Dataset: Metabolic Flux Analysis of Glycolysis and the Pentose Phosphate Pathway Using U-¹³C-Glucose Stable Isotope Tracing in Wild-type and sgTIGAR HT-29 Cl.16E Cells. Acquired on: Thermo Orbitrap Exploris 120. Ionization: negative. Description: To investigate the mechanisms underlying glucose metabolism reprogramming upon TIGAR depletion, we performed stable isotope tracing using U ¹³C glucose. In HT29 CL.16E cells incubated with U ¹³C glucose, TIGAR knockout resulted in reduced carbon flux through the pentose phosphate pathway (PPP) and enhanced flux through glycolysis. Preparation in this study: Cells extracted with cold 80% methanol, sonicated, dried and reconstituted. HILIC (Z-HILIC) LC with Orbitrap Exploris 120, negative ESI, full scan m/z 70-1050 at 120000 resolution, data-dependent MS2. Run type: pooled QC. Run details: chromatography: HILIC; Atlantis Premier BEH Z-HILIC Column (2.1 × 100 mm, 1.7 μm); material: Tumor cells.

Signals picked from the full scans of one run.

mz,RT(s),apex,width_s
116.972,240,3.1e5,3
162.940,240,2.8e5,9
219.002,240,2.2e5,9
85.004,241,5.5e5,5
154.947,241,3.6e5,10
172.958,241,2.7e5,9
89.024,241,1.9e6,4
168.989,242,6.0e5,4
158.939,242,2.4e5,7
74.025,242,6.7e5,3
116.973,242,3.1e5,2
146.966,242,5.8e5,3
203.029,242,4.8e5,8
105.019,242,2.9e5,7
149.046,243,7.8e5,2
231.002,243,4.8e5,3
228.028,243,3.7e5,3
128.035,243,1.5e6,7
215.029,243,1.5e6,3
212.054,243,9.3e5,3
283.091,243,4.4e5,2
299.065,243,2.7e5,2
188.010,243,2.6e5,3
112.986,244,1.5e6,4
271.091,244,2.5e5,4
116.973,244,3.4e5,3
143.991,244,3.5e5,4
305.023,244,2.1e5,13
201.026,244,1.2e6,4
85.004,244,4.1e5,2
182.057,244,2.0e5,5
114.056,245,7.2e5,2
168.989,245,6.2e5,1
112.986,245,1.4e6,1
146.966,245,7.3e5,2
143.991,245,3.7e5,1
112.923,245,2.9e5,5
116.929,245,5.2e5,6
194.906,245,2.6e5,7
130.062,245,2.4e5,1
220.007,246,9.8e5,2
112.986,246,1.5e6,1
79.957,246,6.7e5,1
167.021,246,6.1e5,2
300.040,246,4.8e5,2
277.048,246,1.9e5,2
224.959,246,4.4e5,2
105.019,246,3.6e5,2
265.048,246,2.3e5,1
298.000,246,2.1e5,2
215.040,246,1.9e5,2
282.027,247,1.0e6,2
74.025,247,9.1e5,3
130.062,247,8.4e5,1
168.989,247,6.7e5,3
293.033,247,6.2e5,3
596.945,247,4.8e5,2
128.035,247,1.4e6,2
87.045,247,1.0e6,1
558.989,247,6.5e5,2
580.971,247,6.4e5,2
217.952,247,3.4e5,3
574.964,247,2.2e5,2
743.942,247,2.1e5,2
279.053,247,6.7e5,1
433.974,247,5.8e5,2
537.007,247,4.6e5,2
411.993,247,3.7e5,2
253.145,247,3.1e5,2
211.028,247,2.5e5,3
449.949,247,2.1e5,2
112.986,248,1.7e6,3
149.046,248,1.2e6,5
117.019,248,1.1e6,3
126.012,248,7.9e5,1
499.051,248,6.2e5,2
105.019,248,5.5e5,2
396.019,248,5.5e5,2
374.037,248,4.3e5,2
136.892,248,3.9e5,2
133.014,248,3.9e5,2
131.035,248,3.8e5,3
298.130,248,2.7e5,3
205.922,248,2.7e5,1
139.043,248,2.4e5,3
630.121,248,2.3e5,2
229.987,248,2.2e5,1
72.993,248,2.1e5,3
455.121,248,2.1e5,1
278.056,248,1.9e5,2
646.048,248,1.9e5,2
87.045,248,1.6e6,1
116.929,248,7.4e5,2
521.033,248,6.8e5,2
118.993,248,6.6e5,13
440.029,248,2.6e5,3
191.020,248,2.4e5,1
119.976,248,2.4e5,2
777.117,248,2.2e5,1
809.019,248,2.1e5,2
543.015,248,5.3e5,2
505.106,248,3.2e5,2
190.072,248,3.0e5,2
185.093,248,2.8e5,2
125.007,248,1.7e6,2
418.001,248,1.1e6,1
114.056,248,9.1e5,5
564.997,248,8.4e5,1
125.005,248,8.3e5,2
424.055,248,7.4e5,1
72.009,248,4.4e5,1
89.037,248,4.3e5,2
587.026,248,3.8e5,2
106.981,248,3.1e5,2
81.953,248,2.6e5,2
507.150,248,2.0e5,1
161.046,249,1.6e6,1
173.018,249,1.3e6,1
311.098,249,1.3e6,1
113.024,249,7.7e5,1
85.004,249,7.5e5,4
164.000,249,5.2e5,1
430.110,249,4.9e5,1
71.014,249,3.9e5,3
181.966,249,3.9e5,1
179.056,249,3.8e5,15
85.029,249,3.6e5,1
112.052,249,1.2e6,2
128.035,249,9.5e5,1
119.017,249,5.1e5,1
223.081,249,4.9e5,1
134.047,249,3.7e5,5
475.090,249,1.3e6,1
441.065,249,7.4e5,1
99.006,249,4.8e5,1
868.089,249,1.9e6,1
294.068,249,1.7e6,2
557.093,249,1.3e6,1
283.029,249,7.1e5,1
403.000,249,5.9e5,3
537.017,250,1.7e6,9
364.979,250,1.2e6,4
619.020,250,1.8e6,8
282.976,250,1.4e6,3
610.988,250,1.1e6,4
127.001,250,1.6e6,3
772.997,250,1.4e6,5
607.186,250,1.1e6,4
124.002,250,1.0e6,9
855.000,250,7.9e5,3
485.003,251,1.0e6,2
895.018,251,7.9e5,3
72.009,251,6.2e5,2
921.049,251,1.8e6,3
669.107,251,1.8e6,2
469.050,251,1.4e6,2
949.564,251,1.3e6,3
834.117,251,7.3e5,2
86.009,251,6.3e5,2
751.109,251,1.7e6,1
455.014,251,1.2e6,6
783.026,251,9.8e5,2
552.050,251,9.6e5,2
209.004,251,9.6e5,2
991.069,251,9.6e5,3
528.985,251,9.3e5,5
306.021,251,8.0e5,3
961.078,251,6.7e5,2
423.097,251,1.4e6,2
223.027,251,1.1e6,3
76.897,251,9.6e5,2
137.759,251,7.9e5,2
587.103,252,1.4e6,3
990.565,252,1.2e6,3
701.023,252,1.7e6,5
1043.551,252,1.7e6,3
373.010,252,1.6e6,7
117.258,252,5.6e5,2
269.858,252,5.5e5,4
721.294,252,5.4e5,3
1015.032,253,8.7e5,9
202.074,253,8.6e5,8
106.784,253,1.5e6,10
879.545,253,1.2e6,9
96.757,253,9.5e5,4
88.672,253,9.0e5,8
838.043,253,8.8e5,8
76.256,253,8.4e5,5
447.035,253,7.5e5,2
211.001,254,1.3e6,2
891.527,254,1.2e6,4
978.824,254,6.2e5,2
112.052,254,5.0e5,3
472.037,254,1.4e6,6
932.528,254,1.6e6,6
692.991,254,7.9e5,6
158.260,254,7.2e5,6
308.031,254,5.6e5,6
607.177,254,9.0e5,10
469.007,255,1.9e6,8
